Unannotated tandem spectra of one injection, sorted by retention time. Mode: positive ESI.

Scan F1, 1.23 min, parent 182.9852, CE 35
4 to 15%: 139.0191 | over 50%: 141.9635

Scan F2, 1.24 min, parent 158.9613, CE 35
4 to 15%: 98.0447 118.0019 129.0165 | 15 to 50%: 107.0567 115.0070 | over 50%: 97.0476 117.0144

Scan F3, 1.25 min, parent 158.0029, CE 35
15 to 50%: 107.0683 | over 50%: 117.0275

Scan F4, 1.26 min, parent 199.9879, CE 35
4 to 15%: 74.2201 | over 50%: 158.9644

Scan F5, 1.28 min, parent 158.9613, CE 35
4 to 15%: 98.0283 116.0941 117.9791 129.0527 | 15 to 50%: 107.1295 115.0345 | over 50%: 97.0373 117.0221

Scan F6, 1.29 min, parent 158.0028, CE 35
15 to 50%: 107.0614 | over 50%: 117.0347

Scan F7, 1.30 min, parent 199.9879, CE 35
over 50%: 158.9611

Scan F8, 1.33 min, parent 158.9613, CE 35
4 to 15%: 107.0322 118.0296 129.0993 | 15 to 50%: 114.9737 117.0344 | over 50%: 97.0488

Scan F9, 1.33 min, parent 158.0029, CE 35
15 to 50%: 107.0447 | over 50%: 117.0196

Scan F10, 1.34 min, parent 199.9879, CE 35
over 50%: 158.9614

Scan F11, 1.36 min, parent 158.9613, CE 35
4 to 15%: 118.0107 129.0605 | 15 to 50%: 114.9905 117.0410 | over 50%: 97.0305

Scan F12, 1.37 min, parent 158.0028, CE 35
15 to 50%: 107.0690 | over 50%: 117.0509

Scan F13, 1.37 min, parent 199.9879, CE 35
over 50%: 158.9882

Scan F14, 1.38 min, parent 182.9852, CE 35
4 to 15%: 139.1025 | over 50%: 141.9940

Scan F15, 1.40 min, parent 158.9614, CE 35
4 to 15%: 107.0449 118.0216 128.9567 | 15 to 50%: 114.9256 117.0297 | over 50%: 97.0260

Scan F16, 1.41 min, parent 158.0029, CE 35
15 to 50%: 107.0643 | over 50%: 117.0189

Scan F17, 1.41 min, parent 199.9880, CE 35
over 50%: 158.9392

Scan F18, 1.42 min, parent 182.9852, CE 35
4 to 15%: 139.0251 | over 50%: 141.9910

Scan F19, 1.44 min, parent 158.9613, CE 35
4 to 15%: 107.0005 118.0368 128.9826 | 15 to 50%: 114.9795 117.0147 | over 50%: 97.0432

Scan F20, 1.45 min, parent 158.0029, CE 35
15 to 50%: 107.0706 | over 50%: 116.9843

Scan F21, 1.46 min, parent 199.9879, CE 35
4 to 15%: 176.7952 | over 50%: 158.9309

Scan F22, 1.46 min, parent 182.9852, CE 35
4 to 15%: 139.0457 | over 50%: 142.0003

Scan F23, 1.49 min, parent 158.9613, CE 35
4 to 15%: 107.0224 118.0786 129.0654 | 15 to 50%: 115.0221 117.0170 | over 50%: 97.0357

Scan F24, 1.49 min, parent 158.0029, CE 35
15 to 50%: 107.0618 | over 50%: 117.0120

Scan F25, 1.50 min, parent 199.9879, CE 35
over 50%: 158.9792

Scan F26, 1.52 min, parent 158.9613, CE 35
4 to 15%: 98.0358 116.1339 118.0504 128.9734 | 15 to 50%: 107.0297 115.0345 | over 50%: 97.0216 117.0217

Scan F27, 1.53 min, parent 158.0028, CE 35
15 to 50%: 107.0299 | over 50%: 117.0092

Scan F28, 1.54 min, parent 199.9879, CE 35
over 50%: 158.9731

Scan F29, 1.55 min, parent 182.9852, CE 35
4 to 15%: 139.0152 | over 50%: 141.9973

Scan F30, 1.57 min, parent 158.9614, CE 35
4 to 15%: 107.0622 118.0866 129.0275 | 15 to 50%: 114.9529 117.0215 | over 50%: 97.0293

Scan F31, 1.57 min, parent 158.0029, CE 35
15 to 50%: 107.0072 | over 50%: 117.0352

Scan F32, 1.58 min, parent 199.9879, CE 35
over 50%: 158.9530

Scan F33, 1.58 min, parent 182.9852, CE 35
4 to 15%: 139.0394 | over 50%: 141.9682

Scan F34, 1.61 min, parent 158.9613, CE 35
4 to 15%: 107.0256 118.0287 128.9962 | 15 to 50%: 114.9562 117.0154 | over 50%: 97.0549

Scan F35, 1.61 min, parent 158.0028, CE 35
15 to 50%: 107.0431 | over 50%: 117.0355

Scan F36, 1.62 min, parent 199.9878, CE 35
over 50%: 158.9238

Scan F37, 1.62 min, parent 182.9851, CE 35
4 to 15%: 139.0183 | over 50%: 141.9619

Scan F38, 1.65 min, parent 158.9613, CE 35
4 to 15%: 107.1182 118.0620 129.0034 | 15 to 50%: 115.0475 117.0279 | over 50%: 97.0526

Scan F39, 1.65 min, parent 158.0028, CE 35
15 to 50%: 107.0536 | over 50%: 117.0320

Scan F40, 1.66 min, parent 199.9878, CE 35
over 50%: 158.9736

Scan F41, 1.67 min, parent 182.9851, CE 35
4 to 15%: 139.1341 | over 50%: 142.0006

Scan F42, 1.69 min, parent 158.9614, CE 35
4 to 15%: 107.1297 118.0153 129.0515 | 15 to 50%: 115.1149 117.0504 | over 50%: 97.0288

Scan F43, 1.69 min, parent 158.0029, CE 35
15 to 50%: 107.0455 | over 50%: 117.0637

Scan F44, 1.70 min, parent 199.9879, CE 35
over 50%: 158.9777

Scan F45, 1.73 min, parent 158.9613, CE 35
4 to 15%: 107.0676 118.0007 128.9389 | 15 to 50%: 114.9222 117.0497 | over 50%: 97.0358

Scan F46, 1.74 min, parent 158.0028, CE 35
15 to 50%: 107.0066 | over 50%: 117.0138

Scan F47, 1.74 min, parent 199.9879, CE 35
over 50%: 158.9793

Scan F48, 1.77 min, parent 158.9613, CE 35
4 to 15%: 107.0757 118.0862 128.9852 | 15 to 50%: 114.9412 117.0389 | over 50%: 97.0469

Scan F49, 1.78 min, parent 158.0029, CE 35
15 to 50%: 107.0251 | over 50%: 117.0217

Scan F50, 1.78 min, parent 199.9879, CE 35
over 50%: 158.9350

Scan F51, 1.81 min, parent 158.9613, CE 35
4 to 15%: 107.0289 117.9908 128.9516 | 15 to 50%: 114.9450 117.0348 | over 50%: 97.0385

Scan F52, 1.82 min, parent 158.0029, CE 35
15 to 50%: 107.0523 | over 50%: 117.0456

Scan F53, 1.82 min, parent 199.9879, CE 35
over 50%: 158.9488

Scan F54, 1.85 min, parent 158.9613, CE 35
4 to 15%: 107.0671 118.0283 128.9412 | 15 to 50%: 114.9444 117.0108 | over 50%: 97.0479

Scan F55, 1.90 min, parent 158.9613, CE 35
4 to 15%: 107.0579 118.0139 128.9376 | 15 to 50%: 114.9994 117.0278 | over 50%: 96.9959

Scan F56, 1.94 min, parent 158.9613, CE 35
4 to 15%: 107.1135 118.0431 128.9972 | 15 to 50%: 114.9488 117.0276 | over 50%: 97.0531

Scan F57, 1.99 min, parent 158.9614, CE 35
4 to 15%: 107.0390 118.0335 128.9604 | 15 to 50%: 115.0348 117.0018 | over 50%: 97.0221

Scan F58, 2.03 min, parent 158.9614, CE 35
4 to 15%: 107.0298 117.9839 128.9574 | 15 to 50%: 114.9993 117.0096 | over 50%: 97.0083

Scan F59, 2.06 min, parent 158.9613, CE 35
4 to 15%: 107.0304 118.0098 128.9752 | 15 to 50%: 115.0055 117.0265 | over 50%: 97.0396

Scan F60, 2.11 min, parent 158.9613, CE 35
4 to 15%: 107.0352 118.0204 128.9808 | 15 to 50%: 115.0399 117.0172 | over 50%: 97.0198

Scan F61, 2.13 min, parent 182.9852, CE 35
4 to 15%: 139.0035 | over 50%: 141.9874

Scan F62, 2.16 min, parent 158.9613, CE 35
4 to 15%: 107.0679 118.0909 128.9529 | 15 to 50%: 115.0015 116.9943 | over 50%: 97.0121

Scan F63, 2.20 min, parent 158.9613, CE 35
4 to 15%: 107.0234 118.0897 129.0027 | 15 to 50%: 114.9574 117.0437 | over 50%: 97.0339

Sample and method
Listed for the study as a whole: Physcomitrium patens, blank sample
MS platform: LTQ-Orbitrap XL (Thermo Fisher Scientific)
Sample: treatment: control; strain: Gransden; tissue: gametophore
Project: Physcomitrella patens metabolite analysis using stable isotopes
